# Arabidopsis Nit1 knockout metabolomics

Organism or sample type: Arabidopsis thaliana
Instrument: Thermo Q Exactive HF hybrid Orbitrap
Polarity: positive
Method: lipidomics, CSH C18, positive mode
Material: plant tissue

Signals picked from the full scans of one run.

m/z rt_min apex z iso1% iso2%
845.7162 10.31 2.0e6 1 74 20
173.1555 10.31 1.2e6 - - -
713.5644 10.31 1.1e6 1 51 29
710.6818 10.31 8.8e5 1 58 -
173.1604 10.31 7.8e5 2 12 -
675.6093 10.31 7.5e5 - - -
285.2581 10.31 7.2e5 - - -
173.4064 10.31 6.5e5 - - -
147.1170 10.31 5.7e5 - - -
257.2266 10.31 5.6e5 - - -
327.3050 10.31 5.3e5 - - -
175.1484 10.31 4.6e5 - - -
1071.9844 10.31 4.6e5 1 102 23
1005.8054 10.32 7.0e5 1 67 32
297.2581 10.34 7.7e5 - - -
217.1951 10.34 7.2e5 - - -
271.2425 10.34 5.9e5 - - -
369.3520 10.35 7.6e5 1 28 -
666.6192 10.35 6.2e5 1 47 -
404.7783 10.35 6.0e5 2 49 -
808.5497 10.35 5.8e5 1 54 -
299.2736 10.35 5.6e5 1 34 -
713.6129 10.36 1.6e6 1 19 -
203.1796 10.36 1.3e6 1 19 -
191.1795 10.36 8.7e5 - - -
205.1955 10.36 4.6e5 - - -
191.0705 10.38 1.3e6 1 12 -
853.7268 10.39 1.5e6 1 64 22
414.2700 10.39 4.7e5 1 12 -
848.7714 10.39 3.7e6 1 60 19
214.1020 10.40 1.4e6 - - -
216.9230 10.40 6.2e5 - - -
323.1970 10.40 4.6e5 - - -
477.4462 10.41 1.3e6 1 34 6
750.7132 10.42 1.0e6 1 64 18
755.6686 10.42 4.8e5 1 61 -
879.7425 10.43 3.9e6 1 53 21
905.7581 10.44 5.0e6 1 59 20
413.2667 10.44 1.7e6 - - -
992.8820 10.44 1.6e6 1 76 40
836.7291 10.44 7.3e5 1 67 32
214.0803 10.47 1.6e6 - - -
996.8972 10.49 1.1e6 1 72 25
706.6508 10.50 3.4e6 1 53 14
711.6064 10.50 1.6e6 1 49 13
947.7464 10.50 7.6e5 1 57 -
776.7288 10.50 4.7e5 - - -
299.2738 10.51 5.0e5 - - -
203.1796 10.53 4.6e5 - - -
685.5906 10.54 2.3e6 1 51 17
694.6512 10.54 1.2e6 1 48 14
692.6353 10.54 4.7e5 1 53 -
725.6219 10.55 4.2e6 1 54 15
957.7894 10.55 2.5e6 1 64 20
699.6065 10.55 8.8e5 1 47 -
885.7478 10.60 5.4e5 1 65 -
880.7919 10.60 3.2e6 1 76 28
413.2667 10.60 2.0e6 1 25 -
790.7449 10.60 1.5e6 1 54 20
302.1448 10.60 1.5e6 - - -
679.6188 10.60 1.0e6 1 52 -
795.7006 10.60 6.5e5 - - -
698.6831 10.60 5.7e5 1 44 -
409.3835 10.62 6.8e5 - - -
323.1970 10.62 4.8e5 1 13 -
816.7606 10.62 1.6e6 1 55 -
821.7156 10.62 5.2e5 1 59 -
782.7608 10.65 2.0e6 1 49 12
787.7161 10.65 1.3e6 1 44 16
1027.8461 10.65 1.2e6 1 70 40
749.6240 10.65 8.3e5 1 44 18
214.1021 10.65 1.5e6 - - -
410.7785 10.65 5.6e5 - - -
1022.8914 10.67 2.5e6 1 75 30
847.7315 10.68 2.5e6 1 58 22
392.7785 10.68 7.0e5 - - -
395.3677 10.68 5.5e5 1 35 -
952.8341 10.68 6.6e5 1 82 34
784.5495 10.69 9.9e5 - - -
1073.9998 10.70 9.6e5 1 95 34
257.2266 10.70 5.6e5 - - -
1004.8437 10.70 4.7e5 - - -
367.2677 10.71 1.1e6 - - -
715.5800 10.71 1.0e6 1 49 -
562.5357 10.71 9.0e5 1 52 -
173.6594 10.71 8.7e5 - - -
299.2737 10.71 7.9e5 - - -
795.7003 10.71 7.6e5 1 50 -
285.2580 10.71 7.4e5 - - -
243.2111 10.71 6.0e5 - - -
677.6239 10.71 5.9e5 1 45 -
175.1486 10.71 5.9e5 - - -
161.1326 10.71 5.8e5 - - -
173.6643 10.71 5.2e5 - - -
214.1056 10.72 5.7e5 - - -
778.7447 10.74 1.0e6 1 55 24
885.7474 10.75 5.3e5 1 68 -
880.7918 10.75 3.2e6 1 66 25
992.8442 10.76 4.1e6 1 69 27
850.7869 10.76 1.4e6 1 64 24
